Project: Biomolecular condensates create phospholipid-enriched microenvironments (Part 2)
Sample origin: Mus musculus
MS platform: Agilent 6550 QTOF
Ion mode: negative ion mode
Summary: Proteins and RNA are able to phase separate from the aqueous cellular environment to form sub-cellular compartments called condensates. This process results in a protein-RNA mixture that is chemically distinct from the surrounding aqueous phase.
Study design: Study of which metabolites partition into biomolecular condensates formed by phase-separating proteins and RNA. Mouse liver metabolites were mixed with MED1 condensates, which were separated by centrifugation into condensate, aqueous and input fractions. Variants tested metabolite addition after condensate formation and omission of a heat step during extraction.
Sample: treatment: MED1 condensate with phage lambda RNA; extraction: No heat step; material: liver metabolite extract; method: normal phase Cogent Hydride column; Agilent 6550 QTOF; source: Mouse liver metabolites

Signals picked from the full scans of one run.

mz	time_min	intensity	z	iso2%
1043.025	9.46	1.2e4	-	-
987.099	9.46	8.9e3	-	-
101.934	9.46	7.8e3	-	-
370.986	9.47	1.8e4	-	-
393.013	9.47	1.4e4	-	-
234.993	9.47	1.4e4	-	-
196.904	9.49	1.4e4	-	-
732.974	9.49	1.3e4	-	-
734.971	9.49	1.2e4	-	-
99.009	9.49	1.0e4	-	-
426.990	9.49	9.9e3	-	-
94.981	9.51	3.1e4	-	-
304.064	9.51	1.8e4	-	-
192.911	9.51	1.1e4	-	-
272.925	9.51	1.1e4	-	-
604.063	9.51	9.9e3	-	-
716.999	9.52	1.2e4	-	-
320.989	9.52	1.1e4	-	-
173.959	9.54	3.4e4	-	-
607.132	9.54	1.8e4	-	-
252.015	9.54	1.7e4	-	-
424.984	9.54	1.3e4	-	-
44.997	9.54	1.1e4	-	-
528.957	9.54	9.1e3	-	-
154.949	9.56	4.4e4	-	-
368.991	9.56	3.4e4	-	-
386.957	9.56	3.3e4	-	-
168.991	9.56	2.4e4	-	-
565.044	9.56	2.2e4	-	-
176.057	9.56	2.0e4	-	-
632.088	9.56	2.0e4	-	-
352.053	9.56	1.9e4	-	-
606.070	9.56	1.8e4	-	-
275.052	9.56	1.4e4	-	-
136.992	9.56	1.1e4	-	-
296.922	9.56	9.2e3	-	-
544.948	9.57	2.0e4	-	-
331.072	9.57	1.6e4	-	-
373.009	9.57	1.5e4	-	-
202.946	9.57	1.4e4	-	-
180.991	9.57	1.3e4	-	-
542.951	9.59	3.7e4	-	-
247.941	9.59	2.8e4	-	-
235.046	9.59	2.2e4	-	-
247.058	9.59	2.1e4	-	-
306.908	9.59	1.8e4	-	-
330.095	9.59	1.8e4	-	-
335.902	9.59	1.7e4	-	-
349.920	9.59	1.2e4	-	-
413.021	9.59	1.2e4	-	-
290.007	9.59	1.1e4	-	-
272.884	9.59	1.1e4	-	-
186.975	9.61	4.2e4	-	-
350.915	9.61	3.7e4	-	-
333.038	9.61	3.2e4	-	-
306.962	9.61	2.4e4	-	-
258.922	9.61	2.1e4	-	-
260.957	9.61	2.0e4	-	-
293.177	9.61	1.9e4	-	-
123.044	9.61	1.6e4	-	-
324.918	9.61	1.5e4	-	-
396.866	9.61	1.4e4	-	-
208.935	9.61	1.3e4	-	-
131.042	9.61	1.3e4	-	-
313.065	9.62	3.1e4	-	-
430.835	9.62	2.7e4	-	-
243.089	9.62	2.6e4	-	-
338.008	9.62	2.0e4	-	-
474.843	9.62	1.5e4	-	-
447.032	9.62	1.4e4	-	-
235.923	9.62	1.3e4	-	-
331.025	9.62	1.3e4	-	-
412.825	9.62	1.3e4	-	-
473.026	9.62	1.2e4	-	-
157.062	9.64	3.2e4	-	-
352.858	9.64	2.3e4	-	-
267.010	9.64	1.1e4	-	-
513.115	9.69	2.5e4	-	-
359.037	9.71	2.5e4	-	-
365.065	9.74	4.7e4	-	-
205.036	9.77	2.7e4	-	-
366.044	9.79	3.8e4	-	-
152.535	9.80	4.7e4	-	-
651.114	9.80	4.6e4	-	-
635.143	9.80	2.9e4	-	-
288.066	9.80	2.2e4	-	-
407.014	9.80	2.1e4	-	-
659.079	9.82	2.1e4	-	-
169.018	9.84	4.1e4	-	-
328.058	9.84	1.9e4	-	-
339.048	9.86	2.8e4	-	-
247.941	9.86	2.0e4	-	-
220.989	9.86	1.9e4	-	-
171.074	9.86	1.7e4	-	-
264.075	9.86	1.7e4	-	-
294.993	9.87	3.1e4	-	-
336.050	9.87	3.1e4	-	-
294.890	9.87	3.1e4	-	-
311.902	9.87	2.4e4	-	-
321.039	9.87	2.4e4	-	-
312.900	9.87	2.3e4	-	-
340.044	9.87	2.1e4	-	-
348.006	9.87	2.1e4	-	-
130.993	9.87	1.9e4	-	-
488.029	9.87	1.9e4	-	-
176.935	9.89	3.9e4	-	-
359.038	9.89	3.6e4	-	-
175.938	9.89	2.9e4	-	-
98.957	9.89	2.4e4	-	-
360.035	9.89	2.2e4	-	-
345.002	9.89	2.0e4	-	-
252.915	9.90	4.4e4	-	-
636.120	9.92	2.3e4	-	-
128.035	9.94	4.4e4	-	-
313.065	9.94	2.7e4	-	-
329.039	9.95	4.7e4	-	-
102.056	9.95	2.8e4	-	-
447.036	9.95	2.5e4	-	-
294.092	9.97	4.3e4	-	-
289.068	9.97	4.2e4	-	-
289.276	9.97	4.1e4	-	-
621.132	9.97	3.8e4	-	-
123.044	9.97	3.6e4	-	-
357.089	9.97	3.5e4	-	-
620.150	10.02	4.5e4	-	-
638.109	10.05	3.7e4	-	-
603.188	10.07	4.1e4	-	-
202.120	10.07	3.6e4	-	-
144.547	10.07	2.6e4	-	-
272.089	10.09	3.4e4	-	-
288.122	10.14	3.4e4	-	-
634.127	10.15	4.6e4	-	-
314.996	10.17	4.0e4	-	-
203.067	10.17	3.3e4	-	-
310.902	10.17	2.6e4	-	-
190.036	10.17	2.4e4	-	-
171.500	10.19	3.9e4	-	-
234.922	10.19	2.6e4	-	-
242.987	10.19	2.3e4	-	-
292.946	10.20	2.7e4	-	-
252.915	10.20	2.5e4	-	-
176.942	10.22	4.7e4	-	-
418.966	10.22	3.4e4	-	-
639.093	10.29	3.9e4	-	-
203.104	10.43	3.3e4	-	-
578.346	10.57	4.7e4	-	-
191.020	10.58	4.5e4	-	-
392.705	10.58	4.2e4	-	-
626.346	10.58	4.1e4	-	-
554.346	10.60	4.1e4	-	-
100.934	10.60	3.4e4	-	-
352.052	10.60	3.2e4	-	-
335.047	10.62	3.2e4	-	-
232.925	10.63	4.2e4	-	-
145.540	10.63	3.2e4	-	-
238.094	10.65	4.2e4	-	-
238.892	10.65	2.9e4	-	-
404.705	10.77	4.2e4	-	-
1102.506	10.78	3.5e4	-	-
164.012	10.86	4.5e4	-	-
622.125	10.90	4.1e4	-	-
238.892	10.90	3.2e4	-	-
203.104	10.96	4.2e4	-	-
159.114	11.00	3.4e4	-	-
145.540	11.05	3.6e4	-	-
290.229	11.05	2.9e4	-	-
238.892	11.13	4.0e4	-	-
445.032	11.18	3.1e4	-	-
581.124	11.20	4.1e4	-	-
459.066	11.21	4.7e4	-	-
262.069	11.43	4.3e4	-	-
141.067	11.44	3.6e4	-	-
145.540	11.46	2.9e4	-	-
130.945	11.49	3.9e4	-	-
431.017	11.57	2.9e4	-	-
521.103	11.59	4.8e4	-	-
335.047	11.59	3.5e4	-	-
158.993	11.68	3.9e4	-	-
317.922	11.68	3.6e4	-	-
306.101	11.69	2.3e4	-	-
175.073	11.71	4.7e4	-	-
292.943	11.71	3.1e4	-	-
192.961	11.72	3.9e4	-	-
141.017	11.72	3.0e4	-	-
179.945	11.72	2.1e4	-	-
144.991	11.74	2.4e4	-	-
224.948	11.76	2.6e4	-	-
244.954	11.77	3.0e4	-	-
110.992	11.77	1.8e4	-	-
404.847	11.81	2.6e4	-	-
406.842	11.81	1.9e4	-	-
466.808	11.81	1.7e4	-	-
246.946	11.82	2.0e4	-	-
442.810	11.84	3.2e4	-	-
102.975	11.84	3.0e4	-	-
440.814	11.84	2.0e4	-	-
522.783	11.84	2.0e4	-	-
323.877	11.84	1.8e4	-	-
704.733	11.84	1.5e4	-	-
321.881	11.86	4.0e4	-	-
